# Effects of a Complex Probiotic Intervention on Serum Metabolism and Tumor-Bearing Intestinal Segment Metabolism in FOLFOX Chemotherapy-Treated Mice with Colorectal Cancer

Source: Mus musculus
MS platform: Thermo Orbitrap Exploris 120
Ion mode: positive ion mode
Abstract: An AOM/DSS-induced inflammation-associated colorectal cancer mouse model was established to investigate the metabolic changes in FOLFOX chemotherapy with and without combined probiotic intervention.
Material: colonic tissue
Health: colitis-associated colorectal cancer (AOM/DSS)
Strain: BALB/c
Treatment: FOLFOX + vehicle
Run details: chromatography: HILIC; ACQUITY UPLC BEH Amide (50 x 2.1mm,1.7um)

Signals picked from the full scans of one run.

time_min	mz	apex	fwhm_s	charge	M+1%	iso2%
3.83	384.115	1.4e6	3	-	-	-
3.83	134.045	1.4e6	6	-	-	-
3.83	174.087	1.4e6	11	1	6	-
3.83	157.083	7.7e5	18	-	-	-
3.83	199.990	7.1e5	7	-	-	-
3.83	178.992	6.2e5	7	-	-	-
3.83	319.016	5.8e5	3	-	-	-
3.83	193.982	3.2e5	8	-	-	-
3.83	134.081	2.8e5	4	-	-	-
3.83	215.964	2.7e5	8	-	-	-
3.83	333.028	2.5e5	4	-	-	-
3.83	314.171	2.5e5	10	-	-	-
3.83	178.058	2.3e5	15	-	-	-
3.83	88.039	1.8e5	6	-	-	-
3.84	357.213	6.0e5	4	1	13	-
3.84	231.134	3.4e5	4	-	-	-
3.84	142.948	2.4e5	16	-	-	-
3.84	355.010	2.0e5	5	-	-	-
3.84	387.140	1.7e5	4	-	-	-
3.84	165.066	1.7e5	90	-	-	-
3.85	162.076	7.0e5	4	-	-	-
3.85	331.209	3.9e5	4	-	-	-
3.85	430.204	3.4e5	4	-	-	-
3.85	303.130	3.1e5	4	-	-	-
3.85	218.125	3.1e5	3	-	-	-
3.85	417.271	2.9e5	3	-	-	-
3.85	324.097	2.8e5	3	-	-	-
3.85	156.102	2.7e5	4	-	-	-
3.85	200.974	2.4e5	9	-	-	-
3.85	297.967	1.9e5	7	-	-	-
3.85	258.144	1.7e5	3	-	-	-
3.86	220.118	9.4e5	3	-	-	-
3.86	361.183	8.6e5	4	-	-	-
3.86	219.097	6.8e5	5	-	-	-
3.86	264.060	6.6e5	3	-	-	-
3.86	276.166	6.3e5	6	-	-	-
3.86	107.967	6.2e5	14	-	-	-
3.86	128.953	5.5e5	13	-	-	-
3.86	235.129	4.3e5	6	-	-	-
3.86	402.209	2.8e5	3	-	-	-
3.88	129.102	5.9e5	9	-	-	-
3.88	276.155	4.1e5	3	-	-	-
3.88	266.123	3.7e5	5	-	-	-
3.88	270.145	3.2e5	15	-	-	-
3.88	348.070	2.9e5	7	-	-	-
3.88	172.071	2.5e5	3	-	-	-
3.88	192.098	2.2e5	14	-	-	-
3.89	306.155	1.1e6	3	-	-	-
3.89	144.927	4.1e5	14	-	-	-
3.89	186.123	2.4e5	7	-	-	-
3.90	272.171	3.9e5	6	-	-	-
3.90	330.073	3.2e5	19	-	-	-
3.90	201.198	2.2e5	3	-	-	-
3.90	256.094	2.0e5	4	-	-	-
3.91	181.028	5.6e5	62	-	-	-
3.91	235.092	5.0e5	4	-	-	-
3.92	72.081	1.5e6	18	1	5	-
3.92	89.107	1.2e6	18	-	-	-
3.92	243.109	8.1e5	4	-	-	-
3.92	91.050	6.4e5	31	-	-	-
3.92	140.002	6.1e5	60	-	-	-
3.92	276.119	5.7e5	3	-	-	-
3.92	217.082	3.6e5	3	-	-	-
3.92	272.974	2.9e5	4	-	-	-
3.92	140.118	2.8e5	55	-	-	-
3.92	78.956	2.4e5	14	-	-	-
3.92	164.930	2.1e5	14	-	-	-
3.92	160.901	2.1e5	12	-	-	-
3.92	298.101	1.9e5	3	-	-	-
3.94	241.129	2.2e6	4	1	10	-
3.94	285.119	1.3e6	7	1	11	-
3.94	165.051	1.1e6	58	-	-	-
3.94	247.004	2.5e5	12	-	-	-
3.94	290.207	1.7e5	4	-	-	-
3.94	262.980	1.7e5	11	-	-	-
3.95	314.123	1.4e6	6	1	15	-
3.95	355.092	6.5e5	4	-	-	-
3.95	377.074	3.5e5	3	-	-	-
3.95	249.119	3.4e5	6	-	-	-
3.95	367.066	3.3e5	4	-	-	-
3.95	300.155	2.2e5	6	-	-	-
3.95	302.985	2.2e5	7	-	-	-
3.95	331.111	2.0e5	4	-	-	-
3.96	306.075	9.6e5	7	-	-	-
3.96	345.084	7.7e5	5	1	13	-
3.96	177.033	5.3e5	7	-	-	-
3.96	286.140	4.3e5	4	-	-	-
3.96	262.176	3.7e5	4	-	-	-
3.96	210.133	3.1e5	8	-	-	-
3.96	430.704	2.7e5	4	-	-	-
3.96	343.209	2.0e5	6	-	-	-
3.97	303.130	4.1e5	4	-	-	-
3.97	303.177	3.4e5	4	-	-	-
3.97	124.024	2.4e5	45	-	-	-
3.97	134.966	2.2e5	9	-	-	-
3.97	227.064	1.7e5	4	-	-	-
3.97	249.046	1.6e5	4	-	-	-
3.99	227.114	1.1e6	4	-	-	-
3.99	276.166	1.0e6	3	-	-	-
3.99	245.124	6.7e5	4	-	-	-
3.99	266.160	5.7e5	5	-	-	-
3.99	347.204	2.7e5	4	-	-	-
3.99	271.104	2.3e5	13	-	-	-
3.99	284.085	2.2e5	3	-	-	-
4.00	374.203	7.7e5	3	-	-	-
4.00	367.198	2.9e5	7	-	-	-
4.01	231.097	2.3e6	3	1	10	-
4.01	142.938	1.9e6	4	-	-	-
4.01	205.082	1.4e6	6	1	8	-
4.01	262.888	1.3e6	4	-	-	-
4.01	84.044	1.0e6	5	-	-	-
4.01	164.920	1.0e6	5	-	-	-
4.01	278.862	9.9e5	3	-	-	-
4.01	128.070	9.6e5	52	1	6	-
4.01	447.220	6.5e5	3	1	17	-
4.01	180.894	5.5e5	6	-	-	-
4.01	274.103	3.4e5	4	-	-	-
4.01	322.070	3.1e5	4	-	-	-
4.01	284.870	3.1e5	3	-	-	-
4.01	166.086	2.9e5	56	-	-	-
4.01	306.129	2.8e5	4	-	-	-
4.01	300.844	2.8e5	4	-	-	-
4.01	202.997	2.5e5	4	-	-	-
4.01	177.106	2.1e5	4	-	-	-
4.01	120.011	1.8e5	19	-	-	-
4.01	196.868	1.8e5	6	-	-	-
4.01	163.050	1.7e5	51	-	-	-
4.01	332.076	1.7e5	4	-	-	-
4.02	308.091	2.6e6	10	1	11	-
4.02	235.092	1.3e6	3	-	-	-
4.02	158.912	7.4e5	4	-	-	-
4.02	381.115	6.8e5	3	-	-	-
4.02	247.093	6.4e5	3	-	-	-
4.02	226.084	5.6e5	3	-	-	-
4.02	565.138	5.5e5	3	-	-	-
4.02	398.811	4.1e5	3	-	-	-
4.02	382.837	3.9e5	3	-	-	-
4.02	272.088	3.8e5	4	-	-	-
4.02	294.836	2.6e5	3	-	-	-
4.02	218.975	2.4e5	4	-	-	-
4.02	412.113	2.3e5	4	-	-	-
4.02	249.108	2.2e5	5	-	-	-
4.02	341.182	2.1e5	5	-	-	-
4.02	149.064	1.7e5	4	-	-	-
4.03	262.103	1.6e6	4	1	9	-
4.03	233.113	7.0e5	3	-	-	-
4.03	191.066	2.2e5	4	-	-	-
4.03	374.145	2.0e5	4	-	-	-
4.04	83.060	2.6e6	74	-	-	-
4.04	247.129	1.4e6	3	-	-	-
4.04	433.204	5.0e5	3	-	-	-
4.04	298.101	5.0e5	4	-	-	-
4.04	346.172	3.9e5	3	-	-	-
4.04	332.156	2.0e5	5	-	-	-
4.04	397.165	1.9e5	8	-	-	-
4.04	761.716	1.8e5	3	-	-	-
4.04	761.048	1.7e5	3	-	-	-
4.06	289.162	1.3e6	4	1	9	-
4.06	133.133	9.2e5	6	1	6	-
4.06	404.168	8.3e5	4	1	17	-
4.06	363.187	5.0e5	4	-	-	-
4.06	300.203	2.4e5	16	-	-	-
4.06	224.103	2.0e5	10	-	-	-
4.07	177.123	1.1e6	18	1	8	-
4.07	261.119	3.9e5	4	-	-	-
4.07	156.963	3.8e5	5	-	-	-
4.07	178.945	2.5e5	5	-	-	-
4.07	199.969	2.3e5	4	-	-	-
4.07	203.102	1.9e5	5	-	-	-
4.08	348.070	1.9e6	6	1	11	-
4.08	335.074	4.0e5	3	-	-	-
4.08	351.158	3.2e5	8	1	14	-
4.08	292.114	3.0e5	4	-	-	-
4.08	241.031	2.3e5	29	-	-	-
4.08	359.156	2.1e5	3	-	-	-
4.08	156.087	2.0e5	17	-	-	-
4.09	214.969	4.5e5	5	-	-	-
4.09	230.943	2.3e5	4	-	-	-
4.09	370.052	1.9e5	6	-	-	-
4.10	146.165	7.3e5	22	-	-	-
4.10	216.985	4.1e5	5	-	-	-
4.10	324.059	3.1e5	6	-	-	-
4.10	232.959	1.9e5	4	-	-	-
4.10	346.041	1.7e5	6	-	-	-
4.12	110.071	1.4e6	26	-	-	-
4.12	250.645	6.5e5	4	2	23	-
4.12	157.074	2.6e5	34	-	-	-
4.12	239.150	2.5e5	6	-	-	-
4.12	492.242	2.5e5	3	-	-	-
4.12	130.086	1.9e5	54	-	-	-
4.13	232.140	1.5e6	9	1	8	-
4.13	317.193	1.1e6	5	1	9	-
4.13	218.150	9.1e5	4	1	10	-
4.13	246.108	7.3e5	3	-	-	-
4.13	180.088	4.0e5	3	-	-	-
4.13	568.140	3.9e5	4	1	25	-
4.13	627.175	2.1e5	3	-	-	-
4.14	568.185	1.5e6	4	1	23	-
4.14	563.230	6.5e5	4	1	22	-
4.14	546.203	5.5e5	4	1	26	-
